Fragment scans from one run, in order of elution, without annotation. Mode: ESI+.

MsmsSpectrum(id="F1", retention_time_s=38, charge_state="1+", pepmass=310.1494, mz=np.array([158.0805, 218.1015, 148.0962, 278.1223, 130.0857, 103.0384, 144.0650, 74.0596, 260.1120, 116.0700, 292.1380, 293.1130, 98.0597]), h=np.array([999, 943, 647, 364, 273, 258, 223, 147, 90, 68, 44, 44, 32]))

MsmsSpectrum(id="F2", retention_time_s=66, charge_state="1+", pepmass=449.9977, mz=np.array([265.0392, 221.0497, 59.0600, 449.9974, 264.0317, 432.1443, 220.0442, 188.0703, 404.1406]), h=np.array([999, 606, 255, 212, 92, 56, 52, 47, 34]))

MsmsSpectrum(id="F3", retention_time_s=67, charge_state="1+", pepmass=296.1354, mz=np.array([296.1371, 278.0979, 278.0631, 250.0699, 278.1401, 279.0973, 252.0839, 251.1008, 168.1020, 250.1057, 232.0596, 260.0907, 194.1023, 236.0547, 75.0504, 268.1314, 234.0748, 195.0738]), h=np.array([999, 71, 42, 41, 38, 31, 20, 19, 19, 19, 18, 18, 15, 13, 13, 13, 12, 12]))

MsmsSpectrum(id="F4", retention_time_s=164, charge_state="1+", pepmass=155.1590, mz=np.array([155.1586, 121.0976, 92.0600, 91.0538]), h=np.array([999, 731, 265, 147]))

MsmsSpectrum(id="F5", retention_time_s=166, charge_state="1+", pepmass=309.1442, mz=np.array([309.1452, 291.1342, 277.1175, 291.0989, 263.1402, 292.1180, 291.1715, 259.1075, 249.1246, 264.1223, 263.1029, 273.1224, 249.0908, 246.1112, 265.1553, 281.1178, 267.1014, 274.1073]), h=np.array([999, 233, 84, 76, 40, 39, 37, 26, 22, 22, 21, 20, 19, 17, 16, 16, 15, 15]))

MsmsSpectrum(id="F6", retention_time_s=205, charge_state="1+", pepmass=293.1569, mz=np.array([293.1566, 171.1203, 172.1237, 275.1465, 105.0331]), h=np.array([999, 902, 67, 52, 39]))

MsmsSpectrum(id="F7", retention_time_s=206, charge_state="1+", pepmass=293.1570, mz=np.array([293.1566, 171.1203, 172.1237, 275.1463, 105.0331]), h=np.array([999, 914, 62, 52, 36]))

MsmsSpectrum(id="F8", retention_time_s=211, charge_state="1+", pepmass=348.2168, mz=np.array([348.2157, 250.1795, 330.1333, 331.1259]), h=np.array([999, 9, 8, 6]))

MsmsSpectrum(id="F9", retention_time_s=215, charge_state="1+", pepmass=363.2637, mz=np.array([363.2629, 346.1297, 332.1141, 346.1654]), h=np.array([999, 7, 6, 5]))

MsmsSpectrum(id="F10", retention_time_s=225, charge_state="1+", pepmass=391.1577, mz=np.array([391.1532, 333.1510, 373.1365, 359.1573, 359.1261, 373.1799, 331.1252, 345.1393, 331.1643, 349.1403, 347.1497]), h=np.array([999, 97, 21, 15, 14, 13, 11, 8, 7, 5, 5]))

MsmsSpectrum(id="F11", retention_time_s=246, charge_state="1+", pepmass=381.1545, mz=np.array([381.1503, 349.1406, 363.1530, 321.1429, 335.1604, 349.1795, 345.1357, 317.1422, 299.1283, 363.1963, 349.1001, 303.1271, 348.1441, 271.1318, 307.1296, 363.1095, 289.1430, 316.1186]), h=np.array([999, 334, 305, 179, 152, 129, 108, 103, 101, 100, 97, 97, 87, 82, 78, 75, 74, 74]))

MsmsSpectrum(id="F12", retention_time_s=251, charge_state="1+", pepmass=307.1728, mz=np.array([185.1357, 307.1721, 186.1390]), h=np.array([999, 671, 74]))

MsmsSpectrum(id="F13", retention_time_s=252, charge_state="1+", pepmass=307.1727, mz=np.array([185.1357, 307.1720, 186.1390]), h=np.array([999, 752, 81]))

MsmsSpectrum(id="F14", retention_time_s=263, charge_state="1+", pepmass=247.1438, mz=np.array([247.1454, 202.1220, 230.1168, 212.1063, 229.1360, 174.0909, 187.1109, 204.1376, 218.1042, 187.0744, 201.1258, 201.0898, 188.1064, 174.1270]), h=np.array([999, 899, 421, 91, 58, 47, 47, 45, 44, 33, 32, 31, 31, 29]))

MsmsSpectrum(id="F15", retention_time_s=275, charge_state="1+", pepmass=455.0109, mz=np.array([220.9536, 127.0377, 409.1538]), h=np.array([999, 370, 301]))

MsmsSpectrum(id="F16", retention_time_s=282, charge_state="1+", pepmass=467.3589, mz=np.array([467.3573, 355.2593]), h=np.array([999, 7]))

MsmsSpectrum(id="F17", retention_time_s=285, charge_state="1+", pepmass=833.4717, mz=np.array([833.4679]), h=np.array([999]))

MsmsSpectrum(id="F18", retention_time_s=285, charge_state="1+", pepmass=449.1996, mz=np.array([449.1959, 448.2271, 449.1447]), h=np.array([999, 160, 74]))

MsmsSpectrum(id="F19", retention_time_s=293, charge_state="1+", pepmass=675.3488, mz=np.array([675.3459, 601.3460, 176.1064, 602.3490, 234.1113, 177.1114, 206.1170, 216.1015]), h=np.array([999, 232, 227, 88, 30, 24, 23, 7]))

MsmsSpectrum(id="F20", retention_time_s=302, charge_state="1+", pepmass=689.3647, mz=np.array([689.3619, 190.1220, 248.1274, 615.3612, 220.1324, 616.3650, 191.1263, 249.1301, 307.1655, 221.1366, 184.0728]), h=np.array([999, 264, 221, 206, 98, 71, 33, 26, 23, 13, 8]))

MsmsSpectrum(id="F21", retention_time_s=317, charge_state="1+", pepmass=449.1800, mz=np.array([449.1830, 431.1665, 389.1618, 417.1596, 405.1466, 403.1761, 371.1509, 387.1748, 431.2216, 325.1437, 343.1544, 357.1716, 417.1174, 357.1342, 385.1647, 353.1381, 367.1925, 311.1265]), h=np.array([999, 91, 56, 51, 44, 44, 43, 43, 42, 39, 35, 34, 32, 30, 27, 26, 25, 24]))

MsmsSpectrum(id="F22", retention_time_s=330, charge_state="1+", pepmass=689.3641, mz=np.array([689.3613, 176.1063, 601.3456, 602.3483, 177.1105, 234.1114, 206.1165, 603.3514, 216.1012]), h=np.array([999, 455, 349, 165, 60, 54, 49, 22, 15]))

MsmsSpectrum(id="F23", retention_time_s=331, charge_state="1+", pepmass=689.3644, mz=np.array([689.3622, 176.1064, 601.3453, 602.3510, 206.1174, 177.1125, 234.1118]), h=np.array([999, 425, 360, 61, 51, 36, 34]))

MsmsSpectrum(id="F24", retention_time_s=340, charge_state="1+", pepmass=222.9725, mz=np.array([222.9720, 96.0676, 95.0599]), h=np.array([999, 224, 21]))

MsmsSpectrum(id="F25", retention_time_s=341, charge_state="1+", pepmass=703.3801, mz=np.array([703.3774, 190.1218, 248.1271, 615.3615, 220.1322, 616.3654, 191.1269, 533.2842, 249.1302, 307.1627, 221.1354, 155.0701]), h=np.array([999, 453, 335, 285, 178, 88, 51, 38, 27, 27, 19, 18]))

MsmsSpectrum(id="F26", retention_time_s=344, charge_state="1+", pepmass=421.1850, mz=np.array([421.1909, 403.1739, 343.1525, 357.1671, 361.1656, 361.1252, 389.1670, 389.1151, 329.1372, 403.1305, 315.1566, 375.1804, 283.1313, 343.1152, 377.1515, 385.1609, 311.1258, 297.1464]), h=np.array([999, 127, 107, 92, 87, 86, 83, 83, 81, 81, 80, 80, 76, 72, 72, 71, 71, 69]))

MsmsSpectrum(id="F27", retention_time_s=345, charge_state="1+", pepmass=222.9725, mz=np.array([222.9722, 96.0677, 95.0600]), h=np.array([999, 218, 19]))

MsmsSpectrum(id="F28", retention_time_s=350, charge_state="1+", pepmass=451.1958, mz=np.array([451.2013, 433.1881, 419.1237, 407.1628, 373.1651, 433.1428, 327.1591, 377.1631, 419.1709, 355.1512, 285.1119, 389.1924, 391.1787, 341.1387, 189.0906, 415.1739, 299.1274, 369.1697]), h=np.array([999, 162, 126, 117, 90, 80, 75, 75, 74, 73, 72, 69, 69, 68, 66, 66, 63, 62]))

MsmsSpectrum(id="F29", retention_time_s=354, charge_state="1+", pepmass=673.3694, mz=np.array([673.3666, 176.1063, 585.3510, 586.3542, 206.1166, 234.1117, 177.1104, 207.1200]), h=np.array([999, 435, 340, 184, 78, 77, 70, 14]))

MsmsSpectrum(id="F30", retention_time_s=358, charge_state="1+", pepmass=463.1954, mz=np.array([463.2020, 445.1851, 431.1216, 339.1568, 343.1512, 419.1579, 385.1610, 399.1806, 445.1429, 431.1707, 417.1892, 311.1258, 403.1749, 357.1680, 419.2039, 161.0955, 367.1531, 389.1588]), h=np.array([999, 113, 84, 65, 57, 57, 54, 53, 49, 49, 48, 47, 47, 46, 46, 44, 44, 43]))

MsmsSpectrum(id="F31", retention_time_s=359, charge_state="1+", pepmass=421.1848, mz=np.array([421.1874, 403.1730, 343.1524, 389.1587, 389.1159, 357.1712, 315.1580, 361.1593, 283.1324, 375.1779, 325.1415, 301.1403, 359.1816, 297.1471, 329.1369, 329.1731, 361.1279, 403.2206]), h=np.array([999, 123, 117, 93, 75, 70, 69, 66, 66, 65, 62, 61, 61, 59, 59, 57, 56, 56]))

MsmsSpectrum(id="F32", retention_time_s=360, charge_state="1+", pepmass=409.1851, mz=np.array([409.1893, 377.1205, 391.1816, 365.1531, 331.1539, 377.1586, 299.1265, 271.1302, 349.1675, 313.1427, 363.1853, 349.1266, 331.1171, 391.1375, 345.1704, 303.1248, 303.1568, 359.1485]), h=np.array([999, 202, 145, 117, 117, 105, 96, 95, 94, 94, 85, 84, 84, 83, 82, 81, 81, 80]))

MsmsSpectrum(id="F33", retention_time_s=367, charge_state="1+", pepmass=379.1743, mz=np.array([379.1707, 301.1428, 361.1633, 347.1095, 319.1542, 333.1694, 315.1584, 347.1483, 273.1469, 283.1328, 241.1207, 287.1276, 343.1539, 329.1373, 273.1108, 319.1176, 175.1074, 255.1365]), h=np.array([999, 137, 135, 99, 95, 95, 85, 83, 82, 81, 73, 71, 71, 70, 69, 67, 64, 62]))

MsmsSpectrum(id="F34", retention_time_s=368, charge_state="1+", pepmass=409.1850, mz=np.array([409.1906, 331.1527, 391.1736, 377.1174, 377.1577, 143.1175, 271.1306, 349.1297, 313.1432, 365.1564, 285.1460, 349.1670, 257.1158, 125.0954, 359.1480, 299.1263, 317.1373, 289.1426]), h=np.array([999, 154, 143, 141, 128, 96, 92, 88, 82, 81, 76, 76, 75, 74, 73, 72, 70, 68]))

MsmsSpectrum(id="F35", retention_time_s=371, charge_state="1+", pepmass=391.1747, mz=np.array([391.1700, 373.1618, 331.1529, 313.1414, 345.1679, 359.1479, 327.1568, 149.0228, 373.1996, 203.0930, 271.1320, 317.1372, 299.1268, 355.1529, 299.1601, 175.0980, 285.1473, 331.1169]), h=np.array([999, 120, 95, 88, 76, 69, 61, 61, 61, 56, 54, 54, 51, 47, 46, 46, 44, 42]))

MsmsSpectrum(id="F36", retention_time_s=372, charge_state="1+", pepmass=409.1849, mz=np.array([409.1868, 377.1171, 391.1779, 377.1574, 313.1423, 365.1544, 299.1263, 331.1544, 333.1294, 359.1465, 285.1468, 271.1320, 349.1274, 284.0904, 345.1647, 349.1644, 215.1058, 229.1215]), h=np.array([999, 148, 130, 118, 98, 96, 93, 92, 86, 84, 83, 82, 80, 77, 76, 76, 71, 70]))

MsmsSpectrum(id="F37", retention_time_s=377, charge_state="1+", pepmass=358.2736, mz=np.array([358.2723, 260.1986, 340.1566, 298.1475, 312.1604, 340.1934, 298.1119, 326.1424, 330.1711, 340.1167, 314.1415, 298.1821, 312.1284, 326.1046, 284.1316, 226.1419, 312.1980, 326.1802]), h=np.array([999, 16, 14, 12, 12, 10, 10, 10, 9, 8, 8, 7, 7, 7, 6, 6, 5, 5]))

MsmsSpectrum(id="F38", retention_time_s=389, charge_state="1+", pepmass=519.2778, mz=np.array([519.2841, 475.1827, 487.1555, 127.0378, 203.1059, 487.1969, 123.0797, 205.1204, 179.1061, 169.0852, 381.1652, 233.1161, 191.0693, 107.0851, 189.1267, 137.0951, 135.0797, 473.2217]), h=np.array([999, 100, 81, 79, 66, 63, 62, 57, 56, 54, 54, 49, 49, 48, 46, 46, 45, 45]))

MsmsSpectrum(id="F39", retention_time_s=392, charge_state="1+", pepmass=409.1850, mz=np.array([409.1876, 377.1553, 331.1510, 391.1739, 377.1186, 313.1422, 271.1312, 365.1527, 317.1376, 243.1372, 359.1481, 219.1007, 257.1167, 289.1050, 349.1293, 285.1469, 257.1540, 275.1274]), h=np.array([999, 108, 101, 100, 86, 84, 80, 75, 70, 69, 62, 57, 56, 56, 55, 54, 52, 50]))

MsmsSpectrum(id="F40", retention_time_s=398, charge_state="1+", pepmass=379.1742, mz=np.array([379.1699, 347.1458, 361.1611, 301.1407, 319.1522, 333.1680, 273.1484, 329.1385, 259.1311, 255.1367, 343.1503, 315.1565, 287.1273, 241.1221, 283.1306, 269.1152, 305.1373, 347.1081]), h=np.array([999, 115, 115, 110, 100, 80, 78, 72, 67, 66, 66, 61, 59, 58, 50, 48, 48, 46]))

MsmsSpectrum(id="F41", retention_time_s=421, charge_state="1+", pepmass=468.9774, mz=np.array([468.9764, 174.0670, 169.0127, 175.0747, 186.0153, 326.9503, 300.9711, 342.0723, 327.0487, 176.0784, 324.0614]), h=np.array([999, 126, 57, 52, 18, 12, 12, 12, 6, 6, 5]))

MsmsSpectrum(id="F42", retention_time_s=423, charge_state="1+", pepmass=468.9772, mz=np.array([468.9759, 174.0669, 169.0125, 175.0745, 186.0152, 342.0719, 326.9502, 300.9702, 324.0620]), h=np.array([999, 121, 58, 54, 16, 14, 13, 10, 6]))

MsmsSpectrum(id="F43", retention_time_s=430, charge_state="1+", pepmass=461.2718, mz=np.array([461.2665, 443.2029, 383.1841, 417.1843, 429.1484, 429.1859, 341.1742, 401.1960, 417.2264, 355.1887, 173.0958, 365.1741, 399.2112, 163.0747, 323.1644, 189.1272, 109.1008, 401.1559]), h=np.array([999, 31, 26, 25, 23, 23, 22, 21, 20, 20, 20, 19, 19, 18, 17, 17, 17, 16]))

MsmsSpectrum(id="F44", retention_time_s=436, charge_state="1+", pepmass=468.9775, mz=np.array([468.9763, 174.0670, 169.0125, 175.0748, 186.0152, 342.0727, 326.9511, 300.9713, 324.0604]), h=np.array([999, 105, 49, 45, 15, 12, 11, 9, 5]))

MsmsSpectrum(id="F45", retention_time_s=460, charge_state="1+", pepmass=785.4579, mz=np.array([785.4537, 725.4360, 707.4155, 185.0243, 75.0091, 724.6879, 697.7975, 458.8970, 745.2637, 400.9057, 55.0699, 279.3185, 322.6548, 320.7566, 382.0607, 336.9233, 497.8998, 73.9209]), h=np.array([999, 150, 50, 27, 26, 26, 26, 24, 24, 24, 24, 23, 22, 22, 22, 22, 22, 21]))

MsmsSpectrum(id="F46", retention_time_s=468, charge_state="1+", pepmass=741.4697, mz=np.array([741.4664, 681.4453, 682.4481, 663.4354, 723.4524, 184.0736, 724.4586, 149.9934, 664.4360, 450.2424, 528.3272, 584.1590, 223.9689, 582.7451, 360.2451, 505.9674, 98.8515, 98.8725]), h=np.array([999, 200, 84, 31, 30, 19, 11, 9, 8, 7, 7, 7, 6, 6, 6, 6, 6, 6]))

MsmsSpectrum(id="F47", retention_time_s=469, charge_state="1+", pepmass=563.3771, mz=np.array([563.3748, 184.0730, 165.0916, 183.1172, 95.0854, 464.3737, 153.0917]), h=np.array([999, 18, 10, 6, 5, 5, 5]))

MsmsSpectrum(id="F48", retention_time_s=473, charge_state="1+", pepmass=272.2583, mz=np.array([272.2585, 104.0701]), h=np.array([999, 46]))

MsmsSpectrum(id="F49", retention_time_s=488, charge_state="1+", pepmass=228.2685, mz=np.array([228.2678, 228.0930, 227.9989, 227.0845]), h=np.array([999, 266, 111, 52]))

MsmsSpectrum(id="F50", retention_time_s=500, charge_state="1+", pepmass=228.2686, mz=np.array([228.2677, 88.0752]), h=np.array([999, 13]))

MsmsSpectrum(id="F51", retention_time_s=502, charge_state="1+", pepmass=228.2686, mz=np.array([228.2681, 210.1845]), h=np.array([999, 5]))

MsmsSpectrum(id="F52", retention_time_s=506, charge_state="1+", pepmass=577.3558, mz=np.array([577.3550, 184.0720, 236.0939, 545.2341, 449.2120, 135.0799, 121.1001, 199.1120, 121.0631, 147.1165, 471.7816, 167.0683, 390.7975, 144.9153, 105.9536, 239.8107, 369.1488, 100.9457]), h=np.array([999, 17, 14, 13, 13, 12, 11, 10, 8, 8, 8, 7, 7, 7, 7, 7, 7, 7]))

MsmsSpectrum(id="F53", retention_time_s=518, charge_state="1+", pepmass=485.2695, mz=np.array([285.2417, 286.2451, 139.0151, 213.0518, 405.2388, 201.0340, 485.2624]), h=np.array([999, 300, 247, 93, 45, 41, 30]))

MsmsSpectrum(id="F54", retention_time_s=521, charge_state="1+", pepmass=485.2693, mz=np.array([285.2416, 139.0151, 213.0516, 405.2387, 201.0340]), h=np.array([999, 217, 81, 42, 31]))

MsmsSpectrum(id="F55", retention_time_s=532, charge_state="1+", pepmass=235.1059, mz=np.array([235.1055, 151.0386, 111.0532, 152.0418]), h=np.array([999, 551, 213, 30]))

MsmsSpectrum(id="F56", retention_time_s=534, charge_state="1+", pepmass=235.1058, mz=np.array([235.1054, 151.0385, 111.0531]), h=np.array([999, 460, 168]))

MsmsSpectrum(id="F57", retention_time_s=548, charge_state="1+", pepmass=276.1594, mz=np.array([276.1589, 261.1275]), h=np.array([999, 7]))

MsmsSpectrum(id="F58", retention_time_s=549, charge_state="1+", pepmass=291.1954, mz=np.array([291.1962, 249.1841, 263.1631, 259.1682, 273.1842, 235.1312, 259.1319, 281.0368, 231.1376, 203.1056, 161.0954, 217.1217, 231.1739, 273.1457, 271.0173, 231.1017, 289.0289, 175.1121]), h=np.array([999, 564, 542, 300, 100, 89, 85, 84, 81, 62, 60, 59, 58, 49, 46, 43, 40, 39]))

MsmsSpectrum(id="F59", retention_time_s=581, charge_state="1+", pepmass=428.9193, mz=np.array([428.9181, 210.0072, 392.9414, 261.0305, 248.0226, 212.0041, 318.9913, 390.9441, 144.9183, 211.0139, 263.0275, 235.0145, 250.0199, 208.9994, 284.0233, 320.9864, 125.0954, 142.9212]), h=np.array([999, 257, 104, 71, 69, 62, 25, 25, 21, 20, 19, 17, 15, 15, 14, 13, 12, 12]))

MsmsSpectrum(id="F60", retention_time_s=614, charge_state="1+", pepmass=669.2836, mz=np.array([541.3691, 466.2476, 542.3724, 465.2444, 467.2506]), h=np.array([999, 168, 125, 71, 49]))

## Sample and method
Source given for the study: environmental samples
Acquired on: LTQ Orbitrap Elite
Method: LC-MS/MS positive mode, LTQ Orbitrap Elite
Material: seawater or river water
Extract: PPL solid-phase extraction
Latitude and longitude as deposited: 32.87 N, 117.26 W
Setting: surf zone
Data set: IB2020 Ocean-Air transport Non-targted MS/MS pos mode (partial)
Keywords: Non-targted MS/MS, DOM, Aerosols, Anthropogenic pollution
